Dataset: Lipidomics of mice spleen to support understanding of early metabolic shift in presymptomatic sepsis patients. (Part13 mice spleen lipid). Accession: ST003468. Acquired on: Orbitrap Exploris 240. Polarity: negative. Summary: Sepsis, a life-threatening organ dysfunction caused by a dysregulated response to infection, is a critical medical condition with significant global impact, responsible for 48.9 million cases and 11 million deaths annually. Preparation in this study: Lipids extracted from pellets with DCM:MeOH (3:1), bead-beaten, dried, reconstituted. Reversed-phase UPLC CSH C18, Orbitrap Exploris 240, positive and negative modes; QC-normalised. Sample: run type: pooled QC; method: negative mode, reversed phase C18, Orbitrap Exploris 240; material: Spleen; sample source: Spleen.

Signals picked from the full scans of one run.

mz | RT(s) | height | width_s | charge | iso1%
248.960 | 188 | 9.2e4 | 6 | - | -
717.104 | 188 | 8.9e4 | 5 | - | -
277.184 | 189 | 4.8e5 | 4 | 1 | 17
772.453 | 189 | 3.5e5 | 3 | 1 | 54
291.200 | 189 | 3.5e5 | 5 | 1 | 21
293.179 | 189 | 2.7e5 | 5 | 1 | 24
248.900 | 189 | 2.5e5 | 5 | - | -
762.425 | 189 | 1.7e5 | 4 | 1 | 59
508.281 | 189 | 1.5e5 | 3 | 1 | 38
603.228 | 189 | 1.5e5 | 5 | 1 | 25
337.205 | 189 | 1.4e5 | 4 | - | -
762.138 | 189 | 1.1e5 | 6 | - | -
576.863 | 189 | 1.1e5 | 12 | - | -
446.905 | 189 | 9.8e4 | 7 | - | -
716.142 | 189 | 9.6e4 | 5 | - | -
791.582 | 190 | 6.3e5 | 3 | 1 | 48
457.226 | 190 | 5.9e5 | 4 | 1 | 28
265.148 | 190 | 5.3e5 | 5 | 1 | 12
403.306 | 190 | 4.2e5 | 4 | 1 | 23
440.889 | 190 | 3.7e5 | 20 | 1 | 11
523.252 | 190 | 2.9e5 | 7 | 1 | 26
309.174 | 190 | 2.9e5 | 4 | 1 | 15
457.297 | 190 | 2.8e5 | 7 | 1 | 32
372.901 | 190 | 2.5e5 | 22 | 1 | 12
807.576 | 190 | 2.5e5 | 4 | - | -
281.248 | 190 | 2.5e5 | 3 | - | -
310.931 | 190 | 2.3e5 | 14 | - | -
305.216 | 190 | 2.3e5 | 5 | - | -
739.566 | 190 | 2.2e5 | 4 | 1 | 51
841.488 | 190 | 2.1e5 | 3 | 1 | 61
859.459 | 190 | 2.0e5 | 5 | 1 | 68
768.156 | 190 | 1.9e5 | 5 | 1 | 39
781.557 | 190 | 1.9e5 | 3 | 1 | 54
790.586 | 190 | 1.9e5 | 3 | - | -
353.200 | 190 | 1.8e5 | 4 | - | -
1470.181 | 190 | 1.6e5 | 3 | 1 | 114
840.488 | 190 | 1.6e5 | 3 | - | -
671.215 | 190 | 1.5e5 | 5 | 1 | 32
1081.903 | 190 | 1.5e5 | 3 | 1 | 67
377.273 | 190 | 1.3e5 | 8 | - | -
1005.498 | 190 | 1.3e5 | 4 | 1 | 47
837.490 | 190 | 1.2e5 | 3 | - | -
316.887 | 190 | 1.1e5 | 5 | - | -
677.138 | 190 | 1.1e5 | 4 | - | -
859.569 | 190 | 1.1e5 | 4 | 1 | 46
461.116 | 190 | 1.0e5 | 7 | 1 | 40
381.231 | 190 | 1.0e5 | 3 | - | -
378.857 | 190 | 9.9e4 | 7 | - | -
999.482 | 190 | 9.8e4 | 3 | - | -
226.966 | 190 | 9.6e4 | 13 | - | -
456.301 | 190 | 9.3e4 | 6 | - | -
397.226 | 190 | 8.9e4 | 5 | - | -
456.862 | 190 | 8.9e4 | 11 | - | -
632.181 | 190 | 4.8e5 | 5 | 1 | 32
570.211 | 190 | 3.5e5 | 7 | - | -
700.168 | 190 | 3.3e5 | 5 | 1 | 33
381.174 | 190 | 2.0e5 | 5 | - | -
638.198 | 190 | 1.1e5 | 5 | 1 | 35
319.231 | 190 | 1.0e5 | 4 | - | -
731.065 | 190 | 9.4e4 | 5 | - | -
857.462 | 191 | 1.6e5 | 5 | - | -
584.139 | 191 | 1.2e5 | 8 | - | -
706.185 | 191 | 9.2e4 | 7 | - | -
235.926 | 192 | 6.7e5 | 7 | - | -
249.978 | 192 | 6.5e5 | 6 | - | -
486.159 | 192 | 6.0e5 | 3 | 1 | 25
221.025 | 192 | 4.4e5 | 34 | - | -
373.045 | 192 | 3.9e5 | 10 | 1 | 23
480.170 | 192 | 3.9e5 | 3 | - | -
225.897 | 192 | 3.8e5 | 3 | - | -
231.932 | 192 | 3.5e5 | 3 | - | -
239.949 | 192 | 3.4e5 | 3 | - | -
505.172 | 192 | 3.3e5 | 3 | - | -
410.176 | 192 | 2.1e5 | 3 | - | -
545.272 | 192 | 1.9e5 | 4 | - | -
514.223 | 192 | 1.7e5 | 2 | - | -
517.277 | 192 | 1.6e5 | 3 | 1 | 29
507.169 | 192 | 1.4e5 | 3 | - | -
227.894 | 192 | 1.2e5 | 3 | - | -
560.182 | 192 | 1.2e5 | 3 | - | -
442.090 | 192 | 1.1e5 | 3 | - | -
205.988 | 192 | 1.1e5 | 3 | - | -
444.087 | 192 | 1.0e5 | 3 | - | -
440.223 | 192 | 1.0e5 | 6 | - | -
239.903 | 192 | 9.8e4 | 30 | - | -
241.946 | 192 | 9.8e4 | 2 | - | -
541.148 | 193 | 2.9e5 | 3 | 1 | 30
516.147 | 193 | 1.7e5 | 3 | - | -
512.166 | 193 | 1.5e5 | 17 | - | -
346.018 | 193 | 1.2e5 | 32 | - | -
709.096 | 193 | 8.8e4 | 3 | - | -
504.135 | 193 | 1.4e5 | 31 | - | -
252.997 | 193 | 1.0e5 | 31 | - | -
665.136 | 194 | 5.1e5 | 3 | 1 | 57
493.242 | 194 | 3.9e5 | 33 | 1 | 28
684.059 | 194 | 2.6e5 | 4 | 1 | 60
299.002 | 194 | 2.4e5 | 32 | - | -
492.109 | 194 | 1.8e5 | 32 | - | -
463.095 | 194 | 1.0e5 | 4 | - | -
710.050 | 195 | 5.1e5 | 3 | 1 | 48
674.128 | 195 | 4.7e5 | 3 | 1 | 55
657.137 | 195 | 4.0e5 | 4 | 1 | 53
567.088 | 195 | 1.9e5 | 4 | 1 | 33
681.096 | 195 | 6.4e5 | 3 | 1 | 66
341.049 | 195 | 2.6e5 | 31 | 1 | 16
738.995 | 195 | 1.7e5 | 3 | - | -
699.108 | 195 | 1.2e5 | 4 | - | -
701.085 | 195 | 1.0e5 | 4 | - | -
203.087 | 196 | 5.1e5 | 3 | - | -
693.034 | 196 | 4.2e5 | 3 | 1 | 42
598.130 | 196 | 3.8e5 | 3 | 1 | 47
668.033 | 196 | 3.7e5 | 3 | 1 | 66
449.078 | 196 | 3.3e5 | 3 | 1 | 23
720.010 | 196 | 3.2e5 | 3 | 1 | 42
607.137 | 196 | 2.5e5 | 3 | 1 | 61
683.006 | 196 | 2.2e5 | 3 | 1 | 50
1124.187 | 196 | 1.9e5 | 3 | - | -
623.108 | 196 | 1.8e5 | 3 | 1 | 42
730.039 | 196 | 1.8e5 | 3 | 1 | 37
203.074 | 196 | 1.7e5 | 4 | - | -
1126.187 | 196 | 1.7e5 | 3 | - | -
658.004 | 196 | 1.4e5 | 3 | - | -
695.111 | 196 | 1.1e5 | 3 | - | -
201.071 | 196 | 9.6e4 | 3 | - | -
491.089 | 196 | 9.3e4 | 4 | - | -
606.140 | 196 | 9.0e4 | 3 | - | -
649.130 | 197 | 5.4e5 | 3 | 1 | 54
748.044 | 197 | 1.8e5 | 3 | 1 | 44
494.106 | 197 | 1.6e5 | 31 | 1 | 32
678.061 | 197 | 1.3e5 | 4 | - | -
627.027 | 197 | 9.0e4 | 3 | - | -
738.015 | 197 | 1.5e5 | 3 | - | -
629.265 | 197 | 1.2e5 | 4 | - | -
754.076 | 197 | 9.7e4 | 4 | 1 | 65
744.047 | 198 | 2.6e5 | 5 | 1 | 58
734.018 | 198 | 2.3e5 | 5 | 1 | 60
502.138 | 199 | 2.0e5 | 32 | - | -
229.874 | 199 | 1.4e5 | 32 | - | -
255.822 | 199 | 1.9e5 | 30 | - | -
219.845 | 200 | 6.8e5 | 31 | - | -
210.950 | 200 | 5.5e5 | 32 | - | -
256.955 | 200 | 4.7e5 | 32 | - | -
221.842 | 200 | 4.3e5 | 31 | - | -
731.066 | 200 | 1.6e5 | 3 | 1 | 63
468.106 | 200 | 1.0e5 | 4 | - | -
470.103 | 200 | 8.8e4 | 3 | - | -
671.099 | 201 | 1.5e5 | 3 | 1 | 69
219.892 | 201 | 1.3e5 | 29 | - | -
263.889 | 201 | 1.2e5 | 31 | - | -
717.105 | 201 | 2.1e5 | 3 | 1 | 66
785.092 | 201 | 2.0e5 | 4 | 1 | 59
787.067 | 201 | 1.3e5 | 3 | 1 | 62
795.964 | 201 | 1.1e5 | 3 | 1 | 58
797.961 | 202 | 1.3e5 | 3 | 1 | 41
621.111 | 206 | 3.2e5 | 4 | 1 | 50
632.005 | 206 | 1.6e5 | 3 | - | -
630.007 | 206 | 1.4e5 | 5 | 1 | 46
640.036 | 206 | 1.2e5 | 4 | 1 | 49
754.075 | 207 | 1.5e5 | 3 | - | -
755.075 | 207 | 1.2e5 | 3 | - | -
744.047 | 207 | 4.6e5 | 3 | 1 | 61
657.138 | 207 | 4.2e5 | 3 | 1 | 57
759.004 | 207 | 3.7e5 | 3 | 1 | 57
734.019 | 207 | 3.4e5 | 5 | 1 | 57
769.031 | 207 | 2.6e5 | 4 | 1 | 58
593.122 | 207 | 1.8e5 | 3 | - | -
1276.182 | 207 | 1.7e5 | 3 | 1 | 111
814.012 | 207 | 1.5e5 | 3 | 1 | 55
798.006 | 207 | 1.2e5 | 4 | 1 | 51
670.115 | 207 | 1.1e5 | 3 | - | -
699.106 | 207 | 1.1e5 | 4 | - | -
773.971 | 207 | 1.1e5 | 4 | 1 | 44
220.814 | 207 | 1.0e5 | 21 | - | -
218.817 | 207 | 8.9e4 | 20 | - | -
567.088 | 208 | 4.3e5 | 3 | 1 | 42
203.087 | 208 | 3.4e5 | 3 | - | -
203.074 | 208 | 1.5e5 | 4 | - | -
594.122 | 208 | 1.4e5 | 3 | - | -
956.260 | 208 | 1.1e5 | 4 | 1 | 74
795.087 | 208 | 1.0e5 | 4 | 1 | 63
589.069 | 208 | 1.0e5 | 3 | 1 | 50
771.110 | 208 | 9.7e4 | 4 | 1 | 65
796.008 | 208 | 9.4e4 | 4 | - | -
701.103 | 208 | 9.0e4 | 5 | 1 | 61
626.272 | 210 | 1.8e5 | 5 | - | -
741.062 | 212 | 2.8e5 | 4 | 1 | 52
671.099 | 212 | 2.2e5 | 4 | 1 | 59
759.986 | 212 | 2.1e5 | 4 | 1 | 69
785.092 | 212 | 2.0e5 | 4 | 1 | 62
257.819 | 212 | 1.8e5 | 31 | - | -
707.076 | 212 | 1.7e5 | 4 | 1 | 61
797.962 | 212 | 1.2e5 | 4 | 1 | 50
795.964 | 212 | 1.1e5 | 4 | 1 | 72
204.974 | 213 | 1.0e5 | 27 | - | -
209.834 | 214 | 1.4e5 | 31 | - | -
681.078 | 215 | 4.3e5 | 3 | 1 | 54
689.974 | 215 | 2.4e5 | 3 | 1 | 48
700.002 | 215 | 2.0e5 | 3 | 1 | 55
693.969 | 215 | 9.3e4 | 3 | 1 | 38
815.486 | 215 | 9.9e4 | 3 | 1 | 55
